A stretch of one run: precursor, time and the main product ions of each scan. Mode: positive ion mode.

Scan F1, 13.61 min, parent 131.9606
n	m/z (Th)	rel_int
1	121.9653	999
2	131.9594	232
3	86.0935	98
4	123.9636	43

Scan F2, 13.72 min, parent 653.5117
n	m/z (Th)	rel_int
1	653.5134	999
2	651.4962	346
3	346.2509	134
4	344.2262	106
5	628.7520	70
6	265.2445	58
7	629.0994	57
8	282.2635	56
9	330.2515	54
10	629.4391	49
11	638.6176	49
12	650.4495	48
13	331.2564	47
14	650.9731	45
15	341.2383	37
16	317.2133	36
17	639.6155	36
18	649.6602	36
19	179.0771	35
20	239.1028	35
21	345.2300	35
22	283.2833	34

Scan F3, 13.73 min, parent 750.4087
n	m/z (Th)	rel_int
1	709.3801	999
2	710.3856	493
3	711.3834	346
4	712.3842	192
5	693.3444	69
6	184.0735	67
7	713.3821	51
8	694.3537	49
9	746.5295	47

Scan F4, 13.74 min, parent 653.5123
n	m/z (Th)	rel_int
1	653.5109	999
2	651.5004	276
3	348.2656	106
4	346.2508	105
5	344.2366	91
6	650.4669	75
7	282.2842	74
8	629.4297	52
9	276.1832	40
10	287.1607	38
11	313.2824	36
12	347.2354	35
13	651.6818	33
14	110.0298	29
15	637.4677	29
16	198.1188	28
17	135.9681	25
18	152.0794	25
19	270.2759	25
20	632.6229	25
21	650.5743	25
22	176.1134	25

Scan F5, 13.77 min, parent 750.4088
n	m/z (Th)	rel_int
1	709.3811	999
2	711.3789	491
3	710.3831	468
4	712.3840	187
5	693.3516	92
6	694.3546	42

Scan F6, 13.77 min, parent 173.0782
n	m/z (Th)	rel_int
1	173.0780	999
2	131.0837	99
3	148.9813	87
4	160.9708	84
5	130.0498	66
6	133.9318	63

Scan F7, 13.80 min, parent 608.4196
n	m/z (Th)	rel_int
1	608.4191	999
2	564.2721	430
3	565.2722	411
4	349.2652	95
5	606.4225	87
6	334.0798	83
7	335.0667	83
8	191.1435	82
9	606.4646	80
10	279.2140	78
11	549.2441	68
12	605.4207	67
13	349.3076	63
14	338.1855	53
15	237.1002	52
16	97.0980	50
17	125.0018	50
18	137.1357	50
19	606.5790	50
20	219.0923	48
21	191.0706	45
22	419.2113	45

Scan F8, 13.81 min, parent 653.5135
n	m/z (Th)	rel_int
1	653.5116	999
2	651.4925	241
3	346.2474	119
4	609.4266	118
5	650.4771	64
6	628.7648	32
7	291.1900	31
8	300.2872	27
9	259.1742	25
10	333.2733	24
11	608.4169	24
12	650.5251	24
13	135.1166	22
14	347.6891	22
15	385.1795	22
16	611.0151	22
17	207.0997	21
18	651.4099	21
19	195.1327	20
20	217.1604	20
21	264.2865	20
22	267.0591	19

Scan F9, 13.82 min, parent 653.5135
n	m/z (Th)	rel_int
1	653.5092	999
2	651.4933	146
3	346.2518	126
4	307.2648	48
5	610.4189	45
6	282.2844	34
7	348.2711	34
8	609.4413	34
9	233.1475	27
10	275.1620	27
11	264.8148	27
12	586.4290	25
13	300.2870	24
14	651.4116	23
15	328.3273	22
16	650.4722	22
17	180.1105	21
18	542.2825	21
19	290.1777	21
20	365.1915	20
21	203.1161	19
22	612.4139	19

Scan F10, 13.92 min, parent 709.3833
n	m/z (Th)	rel_int
1	709.3792	999
2	707.4556	248
3	693.3553	164
4	707.3928	95
5	333.0974	80
6	664.4620	80
7	641.5501	73
8	649.4670	68
9	495.2606	57
10	694.3566	57
11	237.1065	55
12	300.2687	53
13	474.1342	51
14	707.5776	49
15	333.0592	47
16	607.3767	47
17	331.2544	46
18	707.1841	46
19	639.4011	44
20	707.3062	44
21	175.1163	42
22	632.4597	42

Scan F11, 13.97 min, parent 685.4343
n	m/z (Th)	rel_int
1	685.4403	999
2	282.2776	108
3	683.5472	107
4	683.5219	91
5	264.2670	68
6	682.5307	62
7	667.6449	50
8	631.4655	39
9	255.0264	37
10	265.2650	37
11	632.4804	36
12	97.0956	33
13	466.5349	31
14	652.1295	31
15	682.5949	31
16	680.4073	30
17	310.3060	28
18	369.8758	28
19	436.7106	28
20	650.5334	27
21	666.6349	27
22	118.0616	26

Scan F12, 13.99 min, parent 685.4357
n	m/z (Th)	rel_int
1	685.4344	999
2	683.5541	69
3	683.4810	35
4	324.1982	33
5	682.5295	31
6	666.6520	30
7	683.4398	28
8	621.4186	27
9	613.7821	23
10	648.4646	23
11	383.9423	22
12	682.6044	22
13	522.5688	22
14	402.2792	21
15	682.4639	21
16	123.1081	20
17	146.9802	20
18	149.0021	20
19	683.6249	20
20	300.2839	20
21	486.2471	19
22	683.1414	19

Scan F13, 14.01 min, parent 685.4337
n	m/z (Th)	rel_int
1	685.4345	999
2	683.5395	72
3	666.6287	50
4	683.4865	33
5	682.5613	28
6	235.1273	28
7	282.2772	25
8	621.4139	22
9	648.5523	21
10	683.4254	20
11	174.1890	19
12	616.9153	19
13	648.4469	19
14	682.3996	18
15	83.0835	18
16	681.5519	17
17	405.7272	17
18	642.2354	17
19	515.0656	16
20	681.7000	16
21	316.2017	16
22	681.6608	16

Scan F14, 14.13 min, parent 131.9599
n	m/z (Th)	rel_int
1	121.9650	999
2	131.9588	144
3	111.0197	86
4	123.9613	84

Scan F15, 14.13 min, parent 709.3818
n	m/z (Th)	rel_int
1	709.3758	999
2	693.3495	114
3	707.5653	97
4	333.0766	86
5	694.3600	78
6	707.4414	57
7	219.0915	54
8	372.8744	54
9	639.5258	51
10	696.3292	51
11	184.0664	50
12	706.7943	50
13	420.1978	48
14	371.1938	47
15	695.3492	44
16	706.5338	44
17	707.1478	44
18	299.1492	41
19	648.4850	41
20	470.4839	40
21	387.2127	38
22	512.1450	38

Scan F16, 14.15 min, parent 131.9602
n	m/z (Th)	rel_int
1	121.9646	999
2	123.9632	135
3	131.9597	103
4	111.0167	98
5	121.9361	71
6	86.0978	62

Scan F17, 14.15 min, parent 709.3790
n	m/z (Th)	rel_int
1	709.3785	999
2	707.4594	142
3	163.0002	110
4	693.3578	98
5	591.5167	83
6	694.3502	78
7	653.3062	72
8	707.5355	69
9	640.5427	64
10	706.5694	59
11	641.4830	56
12	621.4173	54
13	639.5210	54
14	707.0095	52
15	706.6400	51
16	331.1395	49
17	649.4413	49
18	672.1859	49
19	705.9922	47
20	706.1473	47
21	442.2213	44
22	683.0460	44

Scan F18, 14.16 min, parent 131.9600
n	m/z (Th)	rel_int
1	121.9639	999
2	131.9619	241

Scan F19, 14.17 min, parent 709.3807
n	m/z (Th)	rel_int
1	709.3810	999
2	707.4496	236
3	693.3516	176
4	707.4191	162
5	707.5665	145
6	639.5341	140
7	706.4755	134
8	387.2071	120
9	331.1554	91
10	592.4858	87
11	235.1212	82
12	370.2018	82
13	375.3791	78
14	90.9686	73
15	574.0852	69
16	564.7103	62
17	209.1345	60
18	162.9407	53
19	584.2401	53
20	648.4726	53
21	694.3645	53
22	607.3828	51

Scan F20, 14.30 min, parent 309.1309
n	m/z (Th)	rel_int
1	309.1322	999
2	140.9051	361
3	267.0595	151
4	228.1652	127
5	240.8556	122
6	297.0549	102
7	274.1110	97
8	175.0343	83
9	237.1843	83
10	252.9709	73

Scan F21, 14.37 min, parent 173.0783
n	m/z (Th)	rel_int
1	173.0771	999
2	148.9755	230
3	131.0634	150
4	130.0600	115
5	113.0378	94
6	114.0608	94
7	157.0644	87
8	127.9523	70
9	150.9704	52

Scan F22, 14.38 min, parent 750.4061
n	m/z (Th)	rel_int
1	709.3817	999
2	711.3803	373
3	710.3831	358
4	712.3873	147
5	693.3553	81
6	750.4094	53
7	713.3878	47

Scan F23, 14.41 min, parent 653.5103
n	m/z (Th)	rel_int
1	653.5178	999
2	651.4402	154
3	275.1669	122
4	651.6957	74
5	264.2697	73
6	214.9632	56
7	632.6228	56
8	631.6622	54
9	344.2313	51
10	345.2397	51
11	244.1615	48
12	115.9651	45
13	291.2227	41
14	175.1163	40
15	592.4947	40
16	597.5021	40
17	615.5392	40
18	651.5071	38
19	613.9603	36
20	138.0505	35
21	216.0553	33
22	266.2730	33

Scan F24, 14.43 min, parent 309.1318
n	m/z (Th)	rel_int
1	309.1327	999
2	265.1874	123
3	268.2845	107
4	90.9745	100
5	150.9285	88
6	288.1102	52

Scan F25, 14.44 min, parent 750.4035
n	m/z (Th)	rel_int
1	709.3835	999
2	710.3841	577
3	711.3798	505
4	712.3914	177
5	713.3867	91
6	441.2550	85
7	693.3468	78
8	746.5149	71
9	694.3477	62
10	710.2797	60
11	331.1481	57
12	617.5052	55
13	618.5088	54
14	313.2691	51
15	748.5800	51
16	184.0749	49
17	747.4926	49
18	173.1353	44
19	747.5319	44
20	432.4930	42
21	675.5369	42
22	132.1027	41

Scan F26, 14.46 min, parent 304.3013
n	m/z (Th)	rel_int
1	304.3013	999
2	212.2339	119
3	210.8910	105
4	281.0588	86
5	302.3152	76
6	91.0494	73
7	162.0419	66
8	243.0108	63
9	294.0346	63
10	101.0689	53
11	258.0039	49
12	302.7886	46
13	299.9506	40

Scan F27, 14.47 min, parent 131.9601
n	m/z (Th)	rel_int
1	121.9643	999
2	131.9586	116
3	123.9625	114
4	86.0942	103

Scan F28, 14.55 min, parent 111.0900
n	m/z (Th)	rel_int
1	111.0902	999
2	100.9443	40

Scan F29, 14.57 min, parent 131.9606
n	m/z (Th)	rel_int
1	121.9643	999
2	131.9602	166
3	123.9635	104
4	122.9687	45

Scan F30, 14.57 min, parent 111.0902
n	m/z (Th)	rel_int
1	111.0904	999
2	82.9341	143
3	100.9513	107
4	101.0017	107
5	98.0073	85
6	97.0055	75

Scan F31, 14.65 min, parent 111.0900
n	m/z (Th)	rel_int
1	111.0909	999
2	100.9466	239
3	106.0119	222
4	88.0012	109
5	87.9872	63
6	89.0009	63
7	93.0360	59
8	98.0064	55
9	82.9351	44
10	100.0085	44

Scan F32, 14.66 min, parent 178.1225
n	m/z (Th)	rel_int
1	178.1236	999
2	119.0473	117
3	95.0574	33
4	148.0805	33
5	164.9769	32
6	91.0535	27
7	120.0387	25
8	165.0917	24

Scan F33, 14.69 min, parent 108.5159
n	m/z (Th)	rel_int
1	87.0021	999
2	96.0069	585
3	98.0117	471
4	99.9476	71
5	77.9957	64
6	86.0036	59
7	97.0108	59

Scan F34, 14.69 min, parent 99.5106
n	m/z (Th)	rel_int
1	97.0075	999
2	88.0020	809
3	87.0021	736
4	96.0069	579
5	98.0050	341
6	77.9943	96
7	88.9997	88
8	78.9961	84
9	97.9809	53
10	97.9512	48
11	78.8779	43
12	90.9479	43
13	92.9462	43

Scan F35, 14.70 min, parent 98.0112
n	m/z (Th)	rel_int
1	88.0026	999
2	96.0073	964
3	87.0014	752
4	78.9953	322
5	89.0021	168
6	98.0108	168
7	77.9950	116
8	86.0042	96
9	77.0000	87
10	95.0047	87
11	87.0352	84
12	90.9173	61

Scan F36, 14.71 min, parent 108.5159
n	m/z (Th)	rel_int
1	87.0023	999
2	96.0075	983
3	98.0123	275
4	77.9962	129
5	86.0041	83
6	82.9935	64
7	95.0075	57

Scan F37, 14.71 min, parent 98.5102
n	m/z (Th)	rel_int
1	97.0086	999
2	96.0076	855
3	87.0014	853
4	88.0031	448
5	77.9975	162
6	90.9454	162
7	78.9969	101
8	89.0006	101
9	95.0057	80
10	88.0333	51
11	92.9430	51

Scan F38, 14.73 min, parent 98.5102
n	m/z (Th)	rel_int
1	87.0022	999
2	96.0077	669
3	97.0087	385
4	88.0015	230
5	95.0111	178
6	77.9949	157
7	87.0987	60
8	86.0046	51
9	94.0465	48
10	78.9958	45
11	92.9247	45
12	87.0517	42

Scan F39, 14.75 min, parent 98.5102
n	m/z (Th)	rel_int
1	87.0018	999
2	96.0073	887
3	97.0068	289
4	88.0023	112
5	95.0078	91
6	86.0031	87
7	90.9472	72
8	82.9932	67
9	92.9467	45

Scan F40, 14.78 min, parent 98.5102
n	m/z (Th)	rel_int
1	87.0024	999
2	96.0073	994
3	77.9955	92
4	90.9453	86
5	97.0058	80
6	88.0190	55
7	86.0046	54
8	95.0047	48
9	88.0050	40

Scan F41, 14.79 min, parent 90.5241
n	m/z (Th)	rel_int
1	87.0018	999
2	88.0204	53

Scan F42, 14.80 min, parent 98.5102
n	m/z (Th)	rel_int
1	87.0018	999
2	96.0075	603
3	97.0089	213
4	77.9972	100
5	86.0038	88
6	90.9466	69

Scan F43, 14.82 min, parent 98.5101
n	m/z (Th)	rel_int
1	96.0079	999
2	87.0019	585
3	77.9967	296
4	97.0071	107
5	86.0059	103
6	95.0099	98
7	89.9581	56
8	90.9437	56
9	90.0061	41

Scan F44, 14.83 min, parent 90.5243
n	m/z (Th)	rel_int
1	87.0023	999
2	77.9966	87
3	88.0197	52
4	79.0141	47
5	88.0023	47

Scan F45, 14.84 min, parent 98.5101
n	m/z (Th)	rel_int
1	87.0018	999
2	96.0070	651
3	97.0071	128
4	77.9953	125
5	86.0037	49

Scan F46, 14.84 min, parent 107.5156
n	m/z (Th)	rel_int
1	93.0184	999
2	86.0036	746
3	104.0157	297
4	84.0131	273
5	96.0069	273
6	76.9992	258
7	95.0146	229
8	87.0028	219
9	95.0427	180
10	88.9486	156
11	82.9784	122
12	99.9448	88
13	89.9606	78

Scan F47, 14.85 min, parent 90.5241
n	m/z (Th)	rel_int
1	87.0019	999
2	77.9958	100
3	88.0207	55

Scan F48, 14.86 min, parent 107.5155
n	m/z (Th)	rel_int
1	93.0183	999
2	86.0066	626
3	95.0089	377
4	84.0161	284
5	87.0021	264
6	105.0261	264
7	97.9520	210
8	85.9874	124
9	104.0144	117
10	81.9960	105
11	76.9992	101
12	86.0268	62

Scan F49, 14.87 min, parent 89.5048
n	m/z (Th)	rel_int
1	87.0021	999
2	86.0036	118
3	77.9960	112

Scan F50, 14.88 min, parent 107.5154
n	m/z (Th)	rel_int
1	86.0040	999
2	93.0202	544
3	95.0081	331
4	76.9970	260
5	81.8878	248
6	90.9463	154
7	97.0125	148
8	89.9623	136
9	89.0100	118

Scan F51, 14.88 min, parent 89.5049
n	m/z (Th)	rel_int
1	87.0021	999
2	77.9963	172
3	86.0037	60

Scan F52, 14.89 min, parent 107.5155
n	m/z (Th)	rel_int
1	93.0199	999
2	86.0049	567
3	76.9990	471
4	75.0072	252
5	92.0183	204
6	102.0200	196
7	97.9495	156
8	96.0232	144
9	100.9914	104
10	88.9443	72

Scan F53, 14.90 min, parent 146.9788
n	m/z (Th)	rel_int
1	123.9634	999
2	146.9787	619
3	133.9583	216
4	136.9535	104
5	113.9623	91
6	119.9714	73
7	90.9454	69
8	87.0413	65
9	121.9636	54
10	130.0489	53
11	104.0106	46
12	84.9586	42

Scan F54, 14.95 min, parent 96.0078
n	m/z (Th)	rel_int
1	87.0021	999
2	96.0078	365
3	86.0051	97
4	90.9451	66

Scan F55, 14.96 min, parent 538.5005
n	m/z (Th)	rel_int
1	519.0085	999
2	510.0050	540
3	498.4951	496
4	507.4943	426
5	510.5133	253
6	516.4234	228
7	355.1904	217
8	495.1113	206
9	486.2115	176
10	487.2442	176
11	395.4821	169
12	504.0017	162
13	318.8885	154
14	404.4849	147
15	527.4772	129
16	304.8640	125
17	480.3617	121
18	489.9754	121
19	497.7304	118
20	506.7375	118
21	271.0565	114
22	490.1203	114

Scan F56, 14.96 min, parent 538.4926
n	m/z (Th)	rel_int
1	510.0010	999
2	519.0074	856
3	507.5001	258
4	498.4927	240
5	395.4854	116
6	519.5026	111
7	498.9956	92
8	510.5062	86
9	188.9854	61
10	468.6541	58
11	502.1206	58
12	414.0492	57
13	511.0026	57
14	487.8746	55
15	341.8418	52
16	520.0026	51
17	386.4684	50
18	507.9999	50
19	521.5150	50
20	345.8839	48
21	482.8173	48
22	507.7289	48

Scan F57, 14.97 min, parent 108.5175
n	m/z (Th)	rel_int
1	87.0022	999
2	96.0079	402
3	99.9468	244
4	90.9456	122
5	86.0044	86
6	97.0071	84
7	77.9970	58

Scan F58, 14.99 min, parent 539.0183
n	m/z (Th)	rel_int
1	510.0038	999
2	519.0097	509
3	510.5016	487
4	507.5053	332
5	498.4963	313
6	519.5054	293
7	453.9481	282
8	513.1691	147
9	507.4546	133
10	500.9919	122
11	433.0152	113
12	475.8500	108
13	364.0262	105
14	395.4794	102
15	498.4543	100
16	484.3344	94
17	495.7239	94
18	451.4757	91
19	473.0149	91
20	241.0420	89
21	499.5260	89
22	351.1669	86

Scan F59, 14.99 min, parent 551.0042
n	m/z (Th)	rel_int
1	526.9937	999
2	527.4980	260
3	115.9578	220
4	527.9901	164
5	133.9686	107
6	470.9833	105
7	537.0010	94
8	525.9931	79
9	247.9336	75
10	538.5044	67
11	528.4958	58
12	250.9141	55
13	321.9343	54
14	131.9761	41

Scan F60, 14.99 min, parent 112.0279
n	m/z (Th)	rel_int
1	87.0025	999
2	96.0076	487
3	99.0121	144
4	90.9462	130
5	99.9461	123
6	97.0077	121
7	77.9972	96
8	88.0037	79
9	106.0130	63
10	105.0127	58
11	100.9400	41

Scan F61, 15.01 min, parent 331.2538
n	m/z (Th)	rel_int
1	282.8841	999
2	264.8709	696
3	246.8601	414
4	247.9102	298
5	204.8876	252
6	308.9015	202
7	229.8949	197
8	281.9094	197
9	208.8781	182
10	163.9890	172
11	196.8763	172
12	307.9064	172
13	180.8868	166
14	300.2256	166
15	267.8794	156
16	119.9818	151
17	128.9353	151
18	140.0092	151
19	250.8649	151
20	250.9391	151
21	254.8836	151
22	269.8513	151

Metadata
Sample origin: Mus musculus
Instrument: maXis
Preparation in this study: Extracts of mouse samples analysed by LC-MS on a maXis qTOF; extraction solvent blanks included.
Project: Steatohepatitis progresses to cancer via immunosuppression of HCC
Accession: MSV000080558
